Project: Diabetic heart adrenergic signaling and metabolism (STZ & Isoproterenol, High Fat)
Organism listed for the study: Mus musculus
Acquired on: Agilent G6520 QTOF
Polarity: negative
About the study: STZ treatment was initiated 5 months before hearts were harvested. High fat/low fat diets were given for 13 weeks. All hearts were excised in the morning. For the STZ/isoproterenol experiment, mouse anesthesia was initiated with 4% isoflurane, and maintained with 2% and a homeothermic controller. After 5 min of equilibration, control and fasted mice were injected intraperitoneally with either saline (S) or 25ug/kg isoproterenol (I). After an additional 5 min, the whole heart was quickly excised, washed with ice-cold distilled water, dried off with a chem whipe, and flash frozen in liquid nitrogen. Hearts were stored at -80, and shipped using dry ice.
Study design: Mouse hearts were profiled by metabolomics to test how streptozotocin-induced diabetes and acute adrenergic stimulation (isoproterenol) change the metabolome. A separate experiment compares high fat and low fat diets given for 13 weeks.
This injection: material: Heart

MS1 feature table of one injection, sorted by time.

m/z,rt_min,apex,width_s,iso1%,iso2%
873.442,26.58,1.0e3,16,-,-
903.442,26.58,1.0e3,8,-,-
801.398,26.58,1.0e3,15,81,-
532.317,26.58,9.7e2,13,-,-
831.408,26.58,9.7e2,12,-,-
833.398,26.58,9.0e2,17,-,-
832.403,26.58,8.9e2,8,-,-
670.345,26.58,8.7e2,12,-,-
744.399,26.58,8.2e2,16,-,-
850.417,26.58,8.2e2,19,-,-
805.381,26.58,8.1e2,14,-,-
543.303,26.58,8.0e2,9,-,-
893.423,26.58,7.8e2,11,-,-
836.417,26.58,7.8e2,8,-,-
867.410,26.58,7.6e2,7,-,-
919.447,26.58,7.3e2,7,-,-
274.053,26.59,1.4e3,13,-,-
531.302,26.59,1.3e3,5,-,-
730.374,26.59,1.3e3,22,-,-
692.353,26.59,1.2e3,18,-,-
909.449,26.59,1.2e3,8,-,-
883.434,26.59,1.2e3,17,-,-
821.382,26.59,1.2e3,13,-,-
752.368,26.59,1.1e3,14,-,-
625.349,26.59,1.1e3,17,-,-
470.258,26.59,1.1e3,59,-,-
686.367,26.59,1.1e3,5,-,-
499.284,26.59,1.0e3,38,-,-
773.396,26.59,1.0e3,24,-,-
855.430,26.59,1.0e3,7,74,-
885.439,26.59,9.5e2,7,-,-
575.316,26.59,8.9e2,6,-,-
750.369,26.59,8.8e2,20,-,-
485.277,26.59,8.4e2,25,-,-
921.442,26.59,8.3e2,7,-,-
823.392,26.59,8.0e2,14,-,-
748.351,26.59,7.9e2,9,-,-
762.386,26.59,7.8e2,6,-,-
863.409,26.59,7.6e2,8,-,-
893.435,26.59,7.6e2,9,-,-
